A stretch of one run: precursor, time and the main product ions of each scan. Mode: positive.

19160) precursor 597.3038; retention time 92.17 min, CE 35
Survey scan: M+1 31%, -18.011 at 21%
# low [below 5%]
522.6446, 510.7155, 509.5796, 505.4835, 440.0248, 425.3979, 397.3531, 335.2202
# mid [5-25%]
561.2648, 494.5205, 426.2870, 412.1035
# high [25-60%]
579.0887
# top [above 60% of base peak]
337.3298

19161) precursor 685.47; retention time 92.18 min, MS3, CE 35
# mid [5-25%]
526.3658, 509.2388, 508.1747, 459.2612, 395.0866, 360.2006, 341.9729, 227.0401
# high [25-60%]
667.4822, 554.4554, 536.2711, 455.2178, 423.0893
# top [above 60% of base peak]
441.3368

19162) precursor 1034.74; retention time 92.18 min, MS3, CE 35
# mid [5-25%]
921.6245, 875.4666, 806.5377, 762.3672, 675.4049, 594.3130, 576.4902, 481.2497, 463.2701
# high [25-60%]
903.5450, 790.5234, 685.4536, 667.4478
# top [above 60% of base peak]
1016.4836

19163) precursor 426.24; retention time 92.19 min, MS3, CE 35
# mid [5-25%]
327.2985
# top [above 60% of base peak]
398.3375

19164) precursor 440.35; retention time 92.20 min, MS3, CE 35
# mid [5-25%]
341.3107
# top [above 60% of base peak]
412.3519

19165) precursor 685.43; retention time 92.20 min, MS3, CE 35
# mid [5-25%]
649.4409, 639.4902, 536.3425, 508.1301, 459.2532, 455.1980, 423.1544, 409.3204, 395.0912, 342.0563, 227.1821
# high [25-60%]
667.2117
# top [above 60% of base peak]
554.3711, 441.4037

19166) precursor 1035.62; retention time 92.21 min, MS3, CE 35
# high [25-60%]
793.6379, 791.6349, 667.6617, 621.8916, 576.2057, 509.8894, 351.0363
# top [above 60% of base peak]
1017.6404, 1016.4740, 903.5455, 686.6268, 685.8130, 462.8578, 441.3989

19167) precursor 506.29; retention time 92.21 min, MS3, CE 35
# mid [5-25%]
478.2439, 477.2253, 474.5671, 409.8676, 356.1466, 322.4211, 321.5360
# high [25-60%]
489.5063, 313.5062, 299.4691, 265.0170
# top [above 60% of base peak]
488.4814, 446.2950

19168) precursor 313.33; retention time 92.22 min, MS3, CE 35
# mid [5-25%]
221.3258, 186.9875, 179.0921, 159.0583, 145.1486, 137.1209, 124.9763, 121.5041, 116.9859, 96.8239
# high [25-60%]
109.0364, 95.0418
# top [above 60% of base peak]
257.2574, 239.0887

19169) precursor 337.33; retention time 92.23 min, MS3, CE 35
# mid [5-25%]
319.2851, 221.4758, 150.9879, 137.2005, 109.2978
# high [25-60%]
261.1561, 245.3358, 131.0524
# top [above 60% of base peak]
165.1633, 163.2750, 161.0114

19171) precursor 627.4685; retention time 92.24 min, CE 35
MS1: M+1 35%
# low [below 5%]
609.5510, 608.7131, 454.3768
# mid [5-25%]
457.3893, 443.3143, 412.2970, 398.3276
# top [above 60% of base peak]
440.2177, 426.2324

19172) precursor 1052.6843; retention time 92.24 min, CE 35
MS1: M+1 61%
# mid [5-25%]
1017.6355, 922.4907, 921.5435, 825.6259, 824.5620, 693.3246, 595.4413, 594.3882, 576.3307, 554.3888
# top [above 60% of base peak]
1035.6785, 1034.5597, 686.5538, 685.4100

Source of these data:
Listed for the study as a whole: food metagenome, blank sample
MS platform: LTQ-FT (Thermo Fisher Scientific)
Sample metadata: organism: food metagenome; food: Natto
Study: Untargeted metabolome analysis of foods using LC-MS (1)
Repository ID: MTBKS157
